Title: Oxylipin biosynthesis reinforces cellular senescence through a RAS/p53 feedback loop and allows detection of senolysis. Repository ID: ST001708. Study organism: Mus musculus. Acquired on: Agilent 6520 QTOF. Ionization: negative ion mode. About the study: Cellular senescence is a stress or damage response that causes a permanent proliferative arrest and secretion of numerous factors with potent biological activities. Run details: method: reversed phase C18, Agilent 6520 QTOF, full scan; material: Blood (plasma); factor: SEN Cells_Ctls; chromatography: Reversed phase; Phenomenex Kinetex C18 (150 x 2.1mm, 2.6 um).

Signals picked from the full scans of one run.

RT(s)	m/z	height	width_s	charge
1555	568.537	1.3e3	15	-
1555	871.583	1.2e3	14	-
1555	752.545	1.1e3	13	-
1556	310.280	1.6e3	4	-
1556	523.416	1.5e3	18	-
1556	439.325	1.2e3	12	-
1556	643.573	1.1e3	10	-
1556	768.540	1.0e3	12	-
1556	649.517	7.9e2	31	-
1557	495.427	2.2e3	11	1
1557	143.035	1.8e3	140	-
1557	577.487	1.4e3	18	-
1557	479.398	1.3e3	8	-
1558	737.527	2.1e3	12	-
1558	569.389	1.9e3	6	-
1558	595.470	1.9e3	15	-
1558	739.515	1.8e3	12	-
1558	858.605	1.7e3	18	-
1558	1068.849	1.5e3	21	-
1558	401.221	1.3e3	11	-
1558	865.590	1.2e3	13	-
1558	916.603	1.0e3	29	-
1559	143.069	1.7e3	70	-
1559	507.424	1.6e3	9	-
1559	867.604	1.6e3	9	-
1559	721.562	1.0e3	16	-
1559	187.062	9.7e2	9	-
1559	187.096	9.6e2	7	-
1559	359.297	9.5e2	17	-
1559	635.504	8.8e2	14	-
1560	181.121	1.6e3	56	-
1560	257.172	1.6e3	6	-
1560	109.065	1.5e3	71	-
1560	96.960	1.4e3	48	-
1560	89.026	1.2e3	18	-
1560	131.035	1.1e3	22	-
1560	725.542	1.0e3	11	-
1560	393.319	9.2e2	9	-
1561	495.419	2.2e3	6	-
1561	1014.803	1.8e3	34	-
1561	796.566	1.3e3	10	-
1561	784.524	1.3e3	28	-
1561	921.674	9.3e2	8	-
1561	1125.835	8.6e2	4	-
1561	752.562	8.1e2	14	-
1562	381.336	1.9e3	17	-
1562	423.342	1.4e3	19	-
1562	609.494	1.3e3	12	-
1563	767.548	1.7e3	32	-
1563	561.469	9.8e2	13	-
1563	639.473	8.3e2	9	-
1564	1044.844	2.4e3	34	-
1564	200.121	1.7e3	30	-
1564	539.381	1.7e3	20	-
1564	669.463	1.6e3	6	-
1564	769.511	1.5e3	12	-
1564	443.344	1.3e3	16	-
1564	503.353	1.3e3	8	-
1564	1069.841	1.1e3	19	-
1564	838.578	1.1e3	11	-
1564	969.645	1.0e3	15	-
1564	740.568	7.9e2	7	-
1565	737.542	2.1e3	29	1
1565	133.052	1.4e3	130	-
1565	1124.836	1.0e3	44	-
1565	605.488	1.0e3	6	-
1565	93.032	8.1e2	9	-
1566	211.137	1.9e3	10	-
1566	479.405	1.5e3	7	-
1566	153.055	1.2e3	45	-
1566	179.140	1.1e3	18	-
1566	720.546	9.4e2	15	-
1566	435.345	9.0e2	9	-
1567	384.936	2.3e3	14	-
1567	286.273	1.9e3	42	-
1567	1036.993	1.7e3	29	-
1567	760.555	1.5e3	14	-
1567	853.600	1.4e3	12	-
1567	925.836	1.2e3	18	-
1567	846.623	1.1e3	12	-
1567	652.497	8.7e2	9	-
1568	869.614	1.8e3	30	-
1568	131.070	1.7e3	194	-
1568	310.282	1.7e3	32	-
1568	765.568	1.1e3	9	-
1568	700.542	1.0e3	15	-
1569	157.082	1.9e3	20	-
1569	1040.818	1.4e3	30	-
1569	465.402	1.0e3	10	-
1569	151.108	8.8e2	10	-
1569	769.561	8.1e2	15	-
1570	241.141	1.7e3	11	-
1570	608.232	1.7e3	39	-
1570	460.328	1.5e3	9	-
1570	1092.852	1.3e3	33	1
1570	455.307	1.3e3	6	-
1570	666.467	1.2e3	17	-
1570	776.434	1.2e3	20	-
1570	951.665	9.5e2	8	-
1570	726.555	8.2e2	7	-
1570	826.596	7.9e2	12	-
1570	770.862	7.7e2	25	-
1571	284.931	2.2e3	47	-
1571	167.071	1.5e3	110	-
1571	873.575	1.5e3	17	-
1571	643.571	1.5e3	10	-
1571	637.497	1.0e3	17	-
1571	777.587	8.8e2	8	-
1572	195.137	2.0e3	9	-
1572	174.967	1.2e3	26	-
1572	173.075	1.0e3	15	-
1572	125.023	9.5e2	17	-
1573	378.916	1.7e3	12	-
1573	707.549	1.4e3	15	-
1573	870.585	1.4e3	22	-
1573	835.588	1.2e3	17	-
1573	321.174	1.1e3	29	-
1573	847.589	9.5e2	17	-
1574	737.550	1.6e3	9	-
1574	579.489	1.4e3	44	-
1574	621.494	1.1e3	9	-
1575	157.086	2.2e3	21	-
1575	171.102	1.7e3	16	-
1575	183.067	1.3e3	11	-
1575	796.580	9.8e2	15	-
1575	443.349	9.5e2	12	-
1576	501.405	1.7e3	21	-
1576	755.515	1.6e3	15	-
1576	503.361	1.1e3	6	-
1577	221.155	1.8e3	23	-
1577	437.368	1.4e3	7	-
1577	425.329	1.1e3	9	-
1577	752.558	8.7e2	11	-
1578	409.335	1.8e3	22	-
1578	760.531	1.0e3	9	-
1578	93.034	7.6e2	9	-
1579	639.468	1.6e3	9	-
1579	721.543	1.2e3	7	-
1579	927.608	9.8e2	12	-
1579	776.557	9.8e2	40	-
1579	947.605	8.8e2	17	-
1580	843.523	2.0e3	19	-
1580	593.503	1.5e3	9	-
1580	797.564	8.2e2	14	-
1581	139.109	2.0e3	24	-
1581	181.154	1.2e3	19	-
1581	118.059	1.0e3	14	-
1581	432.340	8.9e2	15	-
1581	720.539	8.7e2	16	-
1583	418.326	2.2e3	215	-
1583	821.602	2.2e3	5	-
1583	751.546	2.1e3	35	-
1583	680.322	1.9e3	10	-
1583	846.606	1.8e3	9	-
1583	841.579	1.7e3	15	-
1583	808.400	1.5e3	55	-
1583	779.559	1.3e3	12	-
1583	874.583	1.3e3	28	-
1583	657.441	1.1e3	10	-
1583	871.549	1.1e3	14	-
1583	625.478	1.1e3	6	-
1583	768.550	1.0e3	38	-
1583	847.622	9.9e2	6	-
1583	453.331	9.6e2	8	-
1583	359.302	9.4e2	13	-
1584	495.424	1.4e3	15	-
1584	167.071	1.4e3	43	-
1584	157.050	1.3e3	42	-
1584	101.022	9.1e2	41	-
1584	114.064	8.9e2	8	-
1584	522.468	8.7e2	11	-
1585	165.091	9.4e2	14	-
1585	691.559	8.4e2	6	-
1585	677.569	7.9e2	8	-
1585	441.322	7.9e2	18	-
1586	287.994	1.7e3	79	-
1586	257.163	1.7e3	16	-
1586	541.375	1.7e3	13	-
1586	498.916	1.5e3	24	-
1586	273.139	1.4e3	5	-
1586	804.454	1.3e3	18	-
1586	837.577	1.2e3	9	-
1587	155.105	1.8e3	16	-
1587	775.560	1.1e3	9	-
1587	194.988	9.2e2	34	-
1587	700.542	7.9e2	12	-
1587	433.345	7.7e2	11	-
1588	190.945	1.5e3	23	-
1589	725.530	1.7e3	10	-
1589	823.626	1.2e3	30	-
1589	285.161	8.5e2	12	-
1590	195.133	2.1e3	13	-
1590	621.502	8.5e2	6	-
1591	381.334	1.6e3	11	-
1591	143.070	1.4e3	23	-
1591	538.513	7.7e2	6	-
1592	751.541	2.0e3	10	-
1592	737.534	2.0e3	9	-
1592	696.268	1.8e3	39	-
1592	759.543	1.3e3	7	-
